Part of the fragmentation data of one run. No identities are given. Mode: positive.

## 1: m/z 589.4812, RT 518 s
(95.0874 2)
(133.1011 3)
(151.0167 2)
(184.8882 4)
(245.0430 2)
(284.8299 2)
(320.8727 2)
(368.9514 3)
(414.7846 3)
(494.9270 2)
(495.8971 2)
(587.4541 2)
(587.5389 6)
(589.4786 100)

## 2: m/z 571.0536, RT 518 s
(81.0322 7)
(95.0827 6)
(101.0954 13)
(110.1023 6)
(117.0916 14)
(121.1034 12)
(186.1163 16)
(233.1740 8)
(247.8299 10)
(250.2222 9)
(302.2089 11)
(313.1927 9)
(532.4825 9)
(571.0532 100)

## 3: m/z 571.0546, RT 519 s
(81.0318 10)
(135.1194 7)
(157.0937 6)
(172.0603 5)
(175.1311 5)
(186.1245 12)
(233.1813 7)
(247.8308 7)
(249.2195 5)
(265.2579 6)
(273.1866 7)
(487.3089 10)
(568.4089 5)
(571.0553 100)

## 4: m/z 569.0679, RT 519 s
(81.0707 71)
(87.0445 47)
(121.1024 41)
(158.9645 39)
(169.0945 40)
(175.1312 84)
(186.1273 100)
(215.1453 62)
(231.2188 40)
(233.0332 40)
(283.2626 45)
(337.1028 45)
(438.7972 62)
(479.9407 45)

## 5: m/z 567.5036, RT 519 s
(81.0311 100)
(121.0966 30)
(175.1340 66)
(184.8913 33)
(186.1358 39)
(226.9542 30)
(244.1603 44)
(282.2828 38)
(283.2687 36)
(327.3417 33)
(447.2960 31)
(531.4814 74)
(549.4895 33)
(565.5790 54)

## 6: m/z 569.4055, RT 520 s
(81.0308 34)
(99.0768 32)
(117.0898 48)
(135.1068 23)
(137.0512 20)
(175.1287 25)
(186.1264 100)
(215.1452 50)
(233.1579 29)
(247.8270 30)
(273.1855 20)
(346.7789 21)
(430.9166 20)
(563.3710 24)

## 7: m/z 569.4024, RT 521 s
(81.0707 90)
(118.0965 81)
(175.1326 89)
(186.1261 95)
(226.9518 66)
(228.8170 81)
(273.1849 100)
(302.2173 100)
(352.7961 63)
(430.9330 63)
(469.3113 84)
(567.3625 94)
(567.4067 68)
(567.4465 77)

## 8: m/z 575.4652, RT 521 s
(184.8903 11)
(195.9645 12)
(279.1257 12)
(346.7903 17)
(365.0072 9)
(404.9225 13)
(482.7599 10)
(516.7703 9)
(572.0459 12)
(572.4468 10)
(573.3540 10)
(573.4434 18)
(573.5031 16)
(575.4664 100)

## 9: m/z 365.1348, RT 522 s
(80.9490 5)
(90.9743 7)
(132.9912 6)
(158.9658 17)
(184.8864 9)
(186.0633 6)
(206.8871 7)
(226.9504 30)
(259.8460 8)
(284.2985 6)
(307.1453 5)
(363.1734 6)
(363.2202 6)
(365.1326 100)

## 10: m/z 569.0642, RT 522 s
(81.0321 73)
(115.0732 35)
(184.8924 56)
(215.1431 59)
(226.9503 100)
(228.8072 36)
(244.1675 79)
(252.8799 38)
(282.2803 46)
(310.3117 45)
(352.8135 42)
(429.2883 43)
(566.8969 41)
(567.4438 67)

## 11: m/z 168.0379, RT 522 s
(82.0270 33)
(85.0433 22)
(97.0777 22)
(109.0756 24)
(124.0703 18)
(125.0627 15)
(125.0912 56)
(126.0702 37)
(139.0747 21)
(150.0655 67)
(151.0116 100)
(152.0070 41)
(153.0061 18)
(168.0368 62)

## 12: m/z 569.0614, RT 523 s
(81.0295 100)
(90.9793 31)
(168.0526 35)
(226.9479 60)
(244.1715 56)
(282.2564 53)
(282.2771 67)
(310.3118 70)
(311.3208 39)
(350.2163 32)
(390.2553 32)
(430.9180 53)
(517.0004 38)
(563.3859 44)

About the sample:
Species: Homo sapiens
Instrument: impact
Preparation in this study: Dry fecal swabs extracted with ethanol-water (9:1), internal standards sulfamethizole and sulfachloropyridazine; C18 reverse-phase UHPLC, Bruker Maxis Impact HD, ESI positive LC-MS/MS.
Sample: material: feces; time: day 0; method: C18 reverse phase, ESI positive, Maxis Impact HD; clinical group: healthy; extract: ethanol-water (9:1)
Title: Malawi Legume Study
Accession: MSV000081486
